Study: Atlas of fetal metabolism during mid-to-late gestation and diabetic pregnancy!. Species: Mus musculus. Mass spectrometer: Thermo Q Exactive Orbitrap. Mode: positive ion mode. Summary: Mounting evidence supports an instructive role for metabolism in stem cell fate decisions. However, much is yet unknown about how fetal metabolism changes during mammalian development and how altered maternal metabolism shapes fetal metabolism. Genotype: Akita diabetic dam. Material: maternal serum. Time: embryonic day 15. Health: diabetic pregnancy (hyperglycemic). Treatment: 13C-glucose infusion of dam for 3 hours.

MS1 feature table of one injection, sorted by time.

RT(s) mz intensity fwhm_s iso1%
1275 171.088 5.0e3 113 -
1275 300.200 5.0e3 281 -
1275 252.990 4.7e3 133 -
1275 213.184 4.5e3 63 -
1275 141.127 4.0e3 28 -
1279 375.903 5.7e3 258 -
1279 285.199 5.0e3 67 -
1279 206.102 4.2e3 66 -
1283 351.936 5.7e4 278 -
1283 378.899 2.9e4 285 -
1283 145.018 2.1e4 322 -
1283 360.901 7.5e3 272 -
1283 347.965 4.9e3 133 -
1283 511.900 4.5e3 133 -
1283 232.164 4.3e3 42 -
1283 143.048 4.2e3 60 -
1283 141.065 3.9e3 60 -
1286 188.175 4.7e4 98 12
1286 212.011 3.6e4 52 -
1286 212.111 7.3e3 253 -
1286 277.968 6.2e3 233 -
1286 271.089 5.0e3 133 -
1290 274.943 2.8e4 293 -
1290 300.922 1.8e4 290 -
1290 196.966 1.7e4 293 -
1290 216.047 1.7e4 268 -
1290 124.041 6.0e3 63 -
1290 355.945 5.3e3 233 -
1290 164.136 4.5e3 77 -
1290 155.143 4.2e3 127 -
1290 199.013 4.1e3 38 -
1293 257.966 1.0e4 275 -
1293 437.896 7.9e3 272 -
1293 313.954 7.7e3 272 -
1293 403.936 7.1e3 240 -
1293 242.157 5.9e3 301 -
1293 308.998 5.6e3 218 -
1293 447.924 4.1e3 42 -
1297 258.156 5.8e3 254 -
1297 334.960 5.5e3 207 -
1297 156.945 4.0e3 21 -
1297 176.961 3.9e3 63 -
1300 119.040 1.3e5 318 -
1300 197.016 1.1e5 286 -
1300 212.175 5.2e4 74 -
1300 198.000 4.6e4 293 -
1300 195.982 4.5e4 297 -
1300 180.002 1.1e4 265 -
1300 294.024 1.1e4 264 -
1300 173.080 8.2e3 325 -
1300 347.980 8.1e3 239 -
1300 203.006 7.1e3 261 -
1300 203.993 6.0e3 190 -
1300 253.966 4.8e3 226 -
1300 354.034 4.1e3 56 -
1300 185.092 3.8e3 38 -
1304 161.092 3.7e3 28 -
1307 175.989 4.6e3 59 -
1307 466.926 4.3e3 77 -
1311 119.085 3.8e3 38 -
1314 212.136 1.3e4 59 -
1314 116.107 4.9e3 223 -
1314 225.122 4.4e3 31 -
1314 259.962 3.8e3 42 -
1318 273.959 8.8e4 286 -
1318 250.993 6.4e4 261 -
1318 120.024 1.8e4 315 -
1318 95.040 1.6e4 243 -
1318 139.029 1.2e4 247 -
1318 171.172 6.1e3 49 -
1318 215.102 5.1e3 290 -
1318 134.081 5.0e3 315 -
1318 187.096 4.9e3 150 -
1318 145.085 4.6e3 49 -
1318 336.951 4.4e3 63 -
1318 240.170 4.3e3 49 -
1318 216.159 4.1e3 88 -
1318 294.055 4.1e3 63 -
1318 232.117 4.0e3 52 -
1318 101.071 3.9e3 53 -
1318 201.972 3.5e3 24 -
1321 174.000 4.5e4 261 -
1321 277.956 1.9e4 271 -
1321 102.013 8.2e3 308 -
1321 251.992 8.0e3 240 -
1321 437.923 5.9e3 229 -
1321 198.961 4.9e3 55 -
1321 238.179 3.9e3 42 -
1325 212.014 3.7e4 48 -
1325 129.127 5.6e3 318 -
1325 143.030 4.3e3 35 -
1325 171.054 3.9e3 28 -
1325 178.956 3.9e3 52 -
1325 206.138 3.7e3 31 -
1328 346.981 5.2e4 256 -
1328 274.993 4.6e4 261 -
1328 173.016 4.4e4 261 -
1328 166.046 3.9e4 282 -
1328 212.130 3.5e4 24 -
1328 163.029 2.2e4 315 -
